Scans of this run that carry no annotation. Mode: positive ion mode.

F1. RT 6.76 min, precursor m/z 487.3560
high (over 30%): 487.3618
mid (5 to 30%): 387.2350 427.1488 443.9627 462.8479
low (up to 5%): 413.1318 485.4134 485.3380 164.9234 196.8741 212.9512 485.3065 219.2109

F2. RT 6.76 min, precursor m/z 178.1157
high (over 30%): 119.0486 91.0526
mid (5 to 30%): 117.0070 151.0987 152.0829

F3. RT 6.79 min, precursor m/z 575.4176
high (over 30%): 575.4152
mid (5 to 30%): 572.0197 222.9458 242.2882 221.9209 224.8512 233.0329 573.0432 573.3552 229.9442 307.1149
low (up to 5%): 98.9826 338.8843 424.8940

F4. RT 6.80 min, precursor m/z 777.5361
high (over 30%): 777.5358
mid (5 to 30%): 773.5919 157.1217 403.0034 409.7924 666.7850 156.0659 568.3603 592.3436 758.1708 398.8167 565.0075 764.0836 775.4535 775.5166 329.1916 774.6388
low (up to 5%): 587.0234 742.1550 761.3906

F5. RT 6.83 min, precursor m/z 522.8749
high (over 30%): 89.0573 509.4028 355.2773 522.8777 514.8603 176.1102 101.0949 239.2339 117.0883 177.1185 461.3309 233.9614 327.2022 451.0533 505.3333 520.2421 166.0934 493.9520 175.1304 432.9139 476.4688 203.9583 378.9848 440.8065 107.0695 233.1643 419.9969 481.3573 487.3288 517.9908

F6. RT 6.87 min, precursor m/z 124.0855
high (over 30%): 124.0871
mid (5 to 30%): 84.0582 83.0587

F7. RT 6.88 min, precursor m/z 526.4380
high (over 30%): 327.2024 243.2237 384.2581 168.0397 435.2256 85.1013 133.0878 283.1773 107.0661 153.0919 503.1035 443.0895 510.4023 219.1184 257.2410 316.2942 501.0266 523.5984 315.2935 509.4024 89.0552 198.1256 227.1277 488.3438 493.0246 522.5897 379.8908 424.9449 326.3185 524.3680 194.9945 523.2942

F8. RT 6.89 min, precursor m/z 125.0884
high (over 30%): 84.0830 84.9575

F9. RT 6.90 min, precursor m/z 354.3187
high (over 30%): 331.3023 354.3195 313.2786 95.0177 117.0731
mid (5 to 30%): 86.0979 78.9991 332.3011 316.2894 352.3021 147.0814 273.0689 288.8865 246.2285 349.3156 75.0210

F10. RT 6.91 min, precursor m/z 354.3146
high (over 30%): 331.3007 354.3183 332.3030 99.0651 313.2853 230.1419 89.0425 331.2009
mid (5 to 30%): 135.0833 101.0422 296.3131 120.0494 211.0448 349.1240 115.0541 349.3124 114.0805 207.2113 113.0805 314.2827 75.0261 113.0523 326.9289 131.0876 337.1732 352.2557 248.2095

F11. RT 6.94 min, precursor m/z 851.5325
high (over 30%): 851.5361
mid (5 to 30%): 437.2305 527.1522 848.3739 184.0681 201.0604 804.5043 807.5521 848.5969 367.2667 815.2360 117.0711 291.9744 330.2133 206.0115 533.8654 749.4905 789.4614 453.2882
low (up to 5%): 596.9521 758.5403 783.9993 805.5258

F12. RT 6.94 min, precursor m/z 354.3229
high (over 30%): 331.3023 131.0881 331.2481 100.0747 332.2965 340.0927 128.1025 313.2931
mid (5 to 30%): 294.2680 269.9880 295.2814 80.9470 174.0324 319.2968 95.0143 217.0876 133.1014 349.2804 113.0242 133.0854 197.0809 77.0011

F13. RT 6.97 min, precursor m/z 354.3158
high (over 30%): 331.3021 354.3201 313.2951
mid (5 to 30%): 332.3083 232.2214 93.0330 139.1479 142.9464 314.2962 352.0391 245.2318 320.2031 169.0305 127.0881 165.0898 215.0156 215.8701 295.0528 201.0429 129.0746 141.0891 288.0097

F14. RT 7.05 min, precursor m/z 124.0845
high (over 30%): 124.0864
mid (5 to 30%): 123.0904
low (up to 5%): 124.0461 124.0096

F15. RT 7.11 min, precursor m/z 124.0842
high (over 30%): 124.0870
mid (5 to 30%): 83.0610 84.0834

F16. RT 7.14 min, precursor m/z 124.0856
high (over 30%): 124.0864
low (up to 5%): 83.0644 84.0436

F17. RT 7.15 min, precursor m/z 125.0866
high (over 30%): 84.0429

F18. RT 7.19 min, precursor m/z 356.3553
high (over 30%): 338.3413
mid (5 to 30%): 331.3042 339.3487 354.3213 313.2906 354.2841 333.3100 332.3089 321.3248 131.0889 340.3527 75.0283 350.3099 121.0966 338.3977 315.3222 141.1584 338.2918 117.0711 331.6991
low (up to 5%): 158.9632 201.1662 254.2520 304.3187 151.1444 311.3061 339.2861 167.1844 115.0888 189.1615 212.2033 100.0671 322.3188 111.1161 147.0834 181.1250

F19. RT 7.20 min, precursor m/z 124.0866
high (over 30%): 124.0867
mid (5 to 30%): 123.0894 124.0360
low (up to 5%): 124.1302 123.0491

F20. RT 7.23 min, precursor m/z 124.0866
high (over 30%): 124.0868
mid (5 to 30%): 83.0606

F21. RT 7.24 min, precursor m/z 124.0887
high (over 30%): 124.0870
low (up to 5%): 83.0594

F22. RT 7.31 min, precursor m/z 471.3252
high (over 30%): 471.3295
mid (5 to 30%): 353.2700 166.9468 142.9510 190.0157 241.0722 322.2043 468.2614 320.2210 80.9516 372.3698 137.0051 235.9698

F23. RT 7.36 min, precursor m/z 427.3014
high (over 30%): 427.3021
mid (5 to 30%): 279.2014 208.0322 291.0315 269.0453 407.3744 254.8255 352.9537 410.1089

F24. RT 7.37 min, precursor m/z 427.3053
high (over 30%): 427.3018
mid (5 to 30%): 425.2885 409.2756 411.2012 336.3355 425.1959 381.2065 295.1370 379.9999
low (up to 5%): 280.0169 311.2070 171.0133 267.1693

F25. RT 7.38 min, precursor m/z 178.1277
high (over 30%): 119.0501 91.0493
mid (5 to 30%): 114.9705 120.9973 91.1222 160.0966

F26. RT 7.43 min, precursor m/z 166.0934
high (over 30%): 166.0953 124.0852
mid (5 to 30%): 108.0672 125.0714 151.0115
low (up to 5%): 149.0731

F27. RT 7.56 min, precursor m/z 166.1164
high (over 30%): 124.0866
mid (5 to 30%): 148.0732 120.0814 83.0574 149.0678

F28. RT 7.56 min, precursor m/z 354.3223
high (over 30%): 331.3021
mid (5 to 30%): 131.0903 332.3048 314.3002 332.2783 95.0148 147.0850 313.3006 75.0268 332.9123 153.1037 126.1359 349.3069 149.0900 147.0654 107.0494 121.0685 183.1509 117.0713 248.9198 145.1033 118.0740 148.0864 332.2372 225.2053

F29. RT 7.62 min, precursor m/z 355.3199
high (over 30%): 331.3017
mid (5 to 30%): 355.3246 353.2833 338.3433 131.0874 332.3094 113.0817 353.2367 147.0892 225.2035 136.0828 295.2259 75.0244 117.0691 352.3358 334.3060 249.2328 275.8937 314.2864 270.2353 222.1512 122.0599 124.0887 253.0561 257.1094 310.3140 313.2918 135.0819 229.1933 237.2209 246.8909 296.2867
low (up to 5%): 144.0759 333.3098

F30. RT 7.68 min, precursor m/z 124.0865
high (over 30%): 124.0863
low (up to 5%): 83.0612

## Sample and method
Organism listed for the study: Homo sapiens
Acquired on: maXis
Study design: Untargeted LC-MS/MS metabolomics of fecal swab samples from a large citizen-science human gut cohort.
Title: AmericanGut3K dataset
